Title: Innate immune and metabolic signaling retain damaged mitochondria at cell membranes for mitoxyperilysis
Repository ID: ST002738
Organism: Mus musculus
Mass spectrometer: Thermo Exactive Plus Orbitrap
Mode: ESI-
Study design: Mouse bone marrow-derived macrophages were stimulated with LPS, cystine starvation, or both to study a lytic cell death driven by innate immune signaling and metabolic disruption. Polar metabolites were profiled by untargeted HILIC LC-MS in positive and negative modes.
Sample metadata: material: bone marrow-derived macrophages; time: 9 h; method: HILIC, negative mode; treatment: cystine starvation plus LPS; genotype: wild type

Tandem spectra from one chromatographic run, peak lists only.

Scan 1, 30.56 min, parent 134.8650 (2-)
mz,intensity
75.0084,6
76.9698,8
91.0551,10
134.8655,999

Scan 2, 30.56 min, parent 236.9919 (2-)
mz,intensity
59.0133,999
133.9682,85
176.9711,103
177.9581,68
194.9818,465

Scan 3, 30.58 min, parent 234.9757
mz,intensity
59.0133,999
131.9727,82
175.9625,76

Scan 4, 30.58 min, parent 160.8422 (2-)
mz,intensity
125.9002,7
160.8423,999

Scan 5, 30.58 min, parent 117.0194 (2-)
mz,intensity
59.0133,41
73.0291,999
99.0088,116
117.0194,269

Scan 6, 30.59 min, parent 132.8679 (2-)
mz,intensity
71.0134,185
72.9927,47
75.0084,19
89.0244,33
115.0037,460
132.8679,999

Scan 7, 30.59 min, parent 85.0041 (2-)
mz,intensity
53.3989,12
54.3311,13
57.0881,13
57.9928,68
66.9536,13
68.0150,13
72.4759,16
72.4957,13
72.9847,16
75.2533,15
78.1943,14
85.0042,999
91.6333,18
96.6690,15

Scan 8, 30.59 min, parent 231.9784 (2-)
mz,intensity
59.0133,999
187.9887,77

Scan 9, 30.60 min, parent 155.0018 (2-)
mz,intensity
53.3469,397
54.8539,403
56.3887,475
63.5370,432
67.3155,493
68.2156,437
72.9927,764
76.2334,431
83.0499,466
88.4067,444
91.6330,494
93.0446,546
93.1702,456
101.0774,504
110.7293,505
111.0451,459
111.0817,840
113.0610,999
135.8891,472
139.8920,671
172.9582,619

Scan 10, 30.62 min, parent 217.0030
mz,intensity
59.0133,999
174.9926,446
217.0031,87

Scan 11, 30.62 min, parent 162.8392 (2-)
mz,intensity
119.0503,15
162.8392,999

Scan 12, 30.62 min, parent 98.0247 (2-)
mz,intensity
62.8982,6
68.9366,6
88.7425,8
98.0247,999
107.4337,7
114.0493,9
117.5967,7

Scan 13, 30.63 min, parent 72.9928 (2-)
mz,intensity
50.7233,8
56.1861,7
56.4632,7
58.7246,8
61.5550,9
62.2092,7
62.6896,7
65.5559,7
72.9927,999
76.4906,9
77.6059,10
85.8279,7

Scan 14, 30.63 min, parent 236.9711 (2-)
mz,intensity
59.0133,999
133.9682,98
176.9712,94
177.9580,72
194.9818,587

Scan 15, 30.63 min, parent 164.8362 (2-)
mz,intensity
56.2802,6
62.6812,6
70.1744,6
90.6015,5
105.4273,5
121.0295,10
131.6802,5
157.0498,6
160.7223,5
161.0860,6
164.8362,999

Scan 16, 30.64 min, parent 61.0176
mz,intensity
60.9881,67
60.9926,26
61.0176,999

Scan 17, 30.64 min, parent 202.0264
mz,intensity
59.0133,999
60.0166,108
158.0363,78
202.0272,73

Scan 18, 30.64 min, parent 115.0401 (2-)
mz,intensity
59.0132,146
71.0134,126
71.0498,999
73.0403,39
97.0295,129
115.0401,542

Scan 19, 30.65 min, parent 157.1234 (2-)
mz,intensity
59.0133,154
60.1420,15
63.8024,15
72.6302,14
73.8898,16
75.0084,72
91.6327,18
95.0503,16
97.0658,89
103.2298,14
113.0609,24
113.0973,81
114.9888,195
139.0769,42
157.1235,999

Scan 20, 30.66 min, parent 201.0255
mz,intensity
59.0133,999
157.0357,89
159.0150,36
201.0256,81

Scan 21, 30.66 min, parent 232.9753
mz,intensity
59.0133,999
188.9857,54

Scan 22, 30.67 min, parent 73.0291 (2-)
mz,intensity
56.7146,8
57.2494,10
57.6655,9
58.0455,9
58.2652,10
64.3350,10
68.1912,11
70.6264,10
70.6469,11
73.0291,999
86.4935,9
88.2269,10

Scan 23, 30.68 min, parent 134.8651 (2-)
mz,intensity
76.9698,6
91.0552,8
107.0502,8
134.8654,999

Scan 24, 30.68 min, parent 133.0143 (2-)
mz,intensity
71.0134,404
72.9928,102
75.0084,51
89.0242,92
115.0037,999
133.0143,530

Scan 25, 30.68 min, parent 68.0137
mz,intensity
50.0030,627
68.0137,999

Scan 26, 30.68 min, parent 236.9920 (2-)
mz,intensity
59.0133,999
133.9683,80
176.9712,88
177.9582,78
194.9818,532

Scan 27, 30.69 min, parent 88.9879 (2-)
mz,intensity
52.5965,47
59.0133,999
60.9926,392
61.0890,53
63.0605,55
64.0220,48
65.6845,52
67.5583,46
84.1270,56
88.9879,233
107.2349,61

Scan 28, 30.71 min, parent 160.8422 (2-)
mz,intensity
160.8422,999
160.8926,18
160.9143,9

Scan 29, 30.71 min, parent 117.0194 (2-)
mz,intensity
59.0133,39
73.0291,999
99.0088,115
117.0194,279

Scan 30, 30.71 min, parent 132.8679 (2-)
mz,intensity
59.0132,22
71.0134,193
72.9927,49
75.0084,24
89.0242,40
115.0037,442
132.8680,999
